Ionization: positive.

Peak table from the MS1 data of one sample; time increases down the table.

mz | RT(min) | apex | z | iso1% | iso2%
111.982 | 5.78 | 3.8e1 | - | - | -
112.017 | 5.84 | 3.2e1 | - | - | -
810.318 | 5.84 | 3.1e1 | - | - | -
533.048 | 5.89 | 6.8e1 | - | - | -
423.133 | 5.89 | 3.8e1 | - | - | -
414.163 | 5.89 | 1.0e2 | - | - | -
434.077 | 5.89 | 8.7e1 | - | - | -
478.129 | 5.90 | 6.2e1 | - | - | -
502.086 | 5.90 | 5.6e1 | - | - | -
536.041 | 5.90 | 4.9e1 | - | - | -
766.153 | 5.90 | 4.2e1 | - | - | -
531.041 | 5.90 | 4.1e1 | - | - | -
891.289 | 5.90 | 3.3e1 | - | - | -
238.113 | 5.91 | 1.2e2 | 1 | 18 | -
454.084 | 5.91 | 4.4e1 | - | - | -
955.242 | 5.91 | 4.3e1 | - | - | -
516.078 | 5.91 | 4.2e1 | - | - | -
449.084 | 5.92 | 3.5e1 | - | - | -
534.046 | 5.93 | 1.2e2 | 1 | 26 | -
474.159 | 5.93 | 4.5e1 | - | - | -
234.102 | 5.93 | 3.0e1 | - | - | -
534.040 | 5.94 | 1.0e2 | - | - | -
453.087 | 5.95 | 5.2e1 | - | - | -
154.992 | 5.95 | 4.0e1 | - | - | -
420.142 | 5.97 | 3.4e1 | - | - | -
112.019 | 5.99 | 3.1e1 | - | - | -
111.984 | 6.01 | 4.1e1 | - | - | -
325.109 | 6.05 | 3.1e1 | - | - | -
154.988 | 6.11 | 5.5e1 | - | - | -
543.211 | 6.11 | 1.1e2 | - | - | -
169.980 | 6.13 | 3.5e1 | - | - | -
575.180 | 6.17 | 5.2e1 | - | - | -
102.020 | 6.19 | 4.5e1 | - | - | -
156.969 | 6.20 | 3.2e1 | - | - | -
186.959 | 6.22 | 9.0e1 | - | - | -
154.988 | 6.25 | 5.1e1 | - | - | -
159.966 | 6.27 | 3.3e1 | - | - | -
544.206 | 6.34 | 3.6e1 | - | - | -
154.990 | 6.36 | 4.7e1 | - | - | -
159.968 | 6.37 | 3.1e1 | - | - | -
525.202 | 6.38 | 3.8e1 | - | - | -
102.018 | 6.39 | 3.7e1 | - | - | -
154.990 | 6.44 | 6.0e1 | - | - | -
146.065 | 6.44 | 5.8e1 | - | - | -
111.988 | 6.45 | 4.0e1 | - | - | -
169.980 | 6.46 | 3.7e1 | - | - | -
111.984 | 6.47 | 4.5e1 | - | - | -
130.009 | 6.52 | 7.5e1 | - | - | -
154.992 | 6.56 | 4.6e1 | - | - | -
159.970 | 6.56 | 3.5e1 | - | - | -
128.953 | 6.60 | 8.8e1 | - | - | -
159.966 | 6.66 | 3.2e1 | - | - | -
154.989 | 6.71 | 4.7e1 | - | - | -
130.968 | 6.74 | 1.1e2 | - | - | -
169.979 | 6.82 | 3.2e1 | - | - | -
154.994 | 6.84 | 4.0e1 | - | - | -
171.998 | 6.85 | 3.3e1 | - | - | -
111.984 | 6.86 | 4.7e1 | - | - | -
112.016 | 6.89 | 3.7e1 | - | - | -
156.976 | 6.93 | 3.5e1 | - | - | -
171.995 | 6.94 | 3.0e1 | - | - | -
128.953 | 6.99 | 9.3e1 | - | - | -
154.992 | 6.99 | 5.0e1 | - | - | -
102.015 | 7.00 | 5.1e1 | - | - | -
102.015 | 7.03 | 5.1e1 | - | - | -
115.967 | 7.04 | 3.2e1 | - | - | -
143.040 | 7.07 | 4.1e1 | - | - | -
159.971 | 7.07 | 3.9e1 | - | - | -
182.977 | 7.13 | 3.6e1 | - | - | -
139.988 | 7.13 | 3.1e1 | - | - | -
163.042 | 7.16 | 3.2e1 | - | - | -
159.967 | 7.17 | 3.6e1 | - | - | -
154.992 | 7.19 | 5.3e1 | - | - | -
111.987 | 7.21 | 3.7e1 | - | - | -
158.004 | 7.22 | 1.1e2 | - | - | -
171.995 | 7.31 | 3.5e1 | - | - | -
130.009 | 7.35 | 9.4e1 | - | - | -
111.985 | 7.35 | 4.2e1 | - | - | -
154.989 | 7.51 | 5.3e1 | - | - | -
102.018 | 7.52 | 4.0e1 | - | - | -
154.991 | 7.53 | 5.1e1 | - | - | -
149.956 | 7.55 | 3.4e1 | - | - | -
102.014 | 7.57 | 3.9e1 | - | - | -
169.977 | 7.57 | 3.6e1 | - | - | -
182.980 | 7.62 | 3.8e1 | - | - | -
149.955 | 7.70 | 3.3e1 | - | - | -
156.970 | 7.79 | 3.4e1 | - | - | -
111.984 | 7.80 | 4.2e1 | - | - | -
182.980 | 7.84 | 3.1e1 | - | - | -
169.977 | 7.88 | 3.4e1 | - | - | -
154.990 | 7.90 | 5.4e1 | - | - | -
141.961 | 7.92 | 8.0e1 | - | - | -
482.223 | 7.94 | 4.1e1 | - | - | -
482.228 | 7.97 | 4.3e1 | - | - | -
149.954 | 7.97 | 3.8e1 | - | - | -
169.976 | 7.97 | 3.1e1 | 1 | 13 | -
102.016 | 8.00 | 4.5e1 | - | - | -
169.982 | 8.01 | 3.3e1 | - | - | -
482.219 | 8.02 | 5.4e1 | - | - | -
111.986 | 8.05 | 4.1e1 | - | - | -
130.009 | 8.08 | 8.3e1 | - | - | -
102.014 | 8.10 | 3.8e1 | - | - | -
186.959 | 8.12 | 1.1e2 | - | - | -
154.993 | 8.13 | 4.8e1 | - | - | -
228.200 | 8.17 | 5.9e1 | - | - | -
111.987 | 8.17 | 3.4e1 | - | - | -
228.195 | 8.18 | 5.7e1 | - | - | -
182.976 | 8.19 | 4.7e1 | - | - | -
154.990 | 8.24 | 5.5e1 | - | - | -
169.978 | 8.27 | 3.4e1 | - | - | -
228.195 | 8.29 | 5.1e1 | - | - | -
228.199 | 8.32 | 5.6e1 | - | - | -
102.017 | 8.33 | 4.2e1 | - | - | -
156.970 | 8.35 | 3.7e1 | - | - | -
141.961 | 8.37 | 7.3e1 | - | - | -
139.992 | 8.41 | 3.2e1 | - | - | -
159.967 | 8.42 | 3.6e1 | - | - | -
156.968 | 8.45 | 3.1e1 | - | - | -
387.178 | 8.46 | 3.0e1 | 1 | 26 | -
102.014 | 8.47 | 3.4e1 | - | - | -
154.989 | 8.48 | 4.2e1 | - | - | -
154.992 | 8.55 | 6.3e1 | - | - | -
182.986 | 8.57 | 3.3e1 | - | - | -
159.965 | 8.61 | 3.5e1 | - | - | -
102.017 | 8.66 | 4.1e1 | - | - | -
100.509 | 8.72 | 3.1e1 | - | - | -
149.955 | 8.74 | 3.7e1 | - | - | -
139.991 | 8.75 | 3.3e1 | - | - | -
111.986 | 8.79 | 4.0e1 | - | - | -
169.980 | 8.81 | 3.4e1 | - | - | -
102.013 | 8.90 | 3.5e1 | - | - | -
425.137 | 8.90 | 6.7e1 | - | - | -
432.240 | 8.92 | 1.1e2 | 1 | 28 | 8
281.104 | 8.92 | 6.6e1 | 1 | 28 | -
369.171 | 8.92 | 5.8e1 | - | - | -
466.224 | 8.93 | 8.2e1 | 1 | 38 | -
487.104 | 8.93 | 5.7e1 | - | - | -
433.249 | 8.93 | 3.1e1 | - | - | -
409.161 | 8.96 | 7.3e1 | - | - | -
147.069 | 8.96 | 3.6e1 | - | - | -
366.042 | 8.96 | 3.1e1 | - | - | -
432.242 | 8.99 | 1.0e2 | - | - | -
409.165 | 9.01 | 7.3e1 | - | - | -
389.186 | 9.01 | 7.5e1 | - | - | -
488.267 | 9.01 | 4.5e1 | - | - | -
102.017 | 9.01 | 3.2e1 | - | - | -
425.137 | 9.07 | 4.7e1 | - | - | -
111.986 | 9.07 | 4.1e1 | - | - | -
369.174 | 9.08 | 4.6e1 | - | - | -
159.967 | 9.08 | 3.2e1 | - | - | -
486.097 | 9.11 | 5.2e1 | - | - | -
433.242 | 9.11 | 3.1e1 | - | - | -
419.231 | 9.12 | 7.6e1 | - | - | -
409.169 | 9.12 | 6.5e1 | - | - | -
149.956 | 9.12 | 3.4e1 | - | - | -
487.104 | 9.13 | 3.2e1 | - | - | -
184.984 | 9.13 | 3.2e1 | - | - | -
182.976 | 9.17 | 4.2e1 | - | - | -
405.213 | 9.21 | 3.3e1 | - | - | -
488.258 | 9.21 | 3.1e1 | - | - | -
169.980 | 9.22 | 3.4e1 | - | - | -
141.962 | 9.25 | 6.4e1 | - | - | -
111.982 | 9.27 | 4.4e1 | - | - | -
281.098 | 9.27 | 3.5e1 | - | - | -
102.014 | 9.29 | 3.6e1 | - | - | -
242.285 | 9.30 | 6.4e1 | - | - | -
409.159 | 9.30 | 5.5e1 | - | - | -
184.983 | 9.30 | 3.6e1 | - | - | -
419.226 | 9.31 | 7.3e1 | - | - | -
425.137 | 9.31 | 4.5e1 | - | - | -
369.175 | 9.31 | 3.2e1 | - | - | -
149.958 | 9.33 | 3.8e1 | - | - | -
171.994 | 9.33 | 3.1e1 | - | - | -
130.968 | 9.37 | 8.5e1 | - | - | -
466.224 | 9.37 | 4.3e1 | - | - | -
169.979 | 9.37 | 3.2e1 | - | - | -
404.212 | 9.38 | 1.0e2 | - | - | -
474.251 | 9.38 | 7.5e1 | - | - | -
486.097 | 9.38 | 3.9e1 | - | - | -
790.388 | 9.38 | 3.4e1 | - | - | -
433.241 | 9.38 | 3.4e1 | - | - | -
419.232 | 9.39 | 5.5e1 | - | - | -
425.146 | 9.39 | 4.2e1 | - | - | -
141.961 | 9.42 | 6.3e1 | - | - | -
242.285 | 9.44 | 5.7e1 | - | - | -
102.015 | 9.44 | 3.5e1 | - | - | -
242.289 | 9.45 | 5.2e1 | - | - | -
139.988 | 9.51 | 3.8e1 | - | - | -
154.993 | 9.58 | 4.7e1 | - | - | -
111.983 | 9.61 | 3.7e1 | - | - | -
184.986 | 9.61 | 3.2e1 | - | - | -
186.960 | 9.66 | 9.8e1 | - | - | -
139.990 | 9.67 | 3.7e1 | - | - | -
169.979 | 9.68 | 3.3e1 | - | - | -
159.968 | 9.68 | 3.1e1 | - | - | -
154.990 | 9.72 | 5.1e1 | - | - | -
141.962 | 9.78 | 6.9e1 | - | - | -
115.967 | 9.78 | 3.4e1 | - | - | -
111.986 | 9.80 | 3.8e1 | - | - | -
242.287 | 9.82 | 4.5e1 | - | - | -
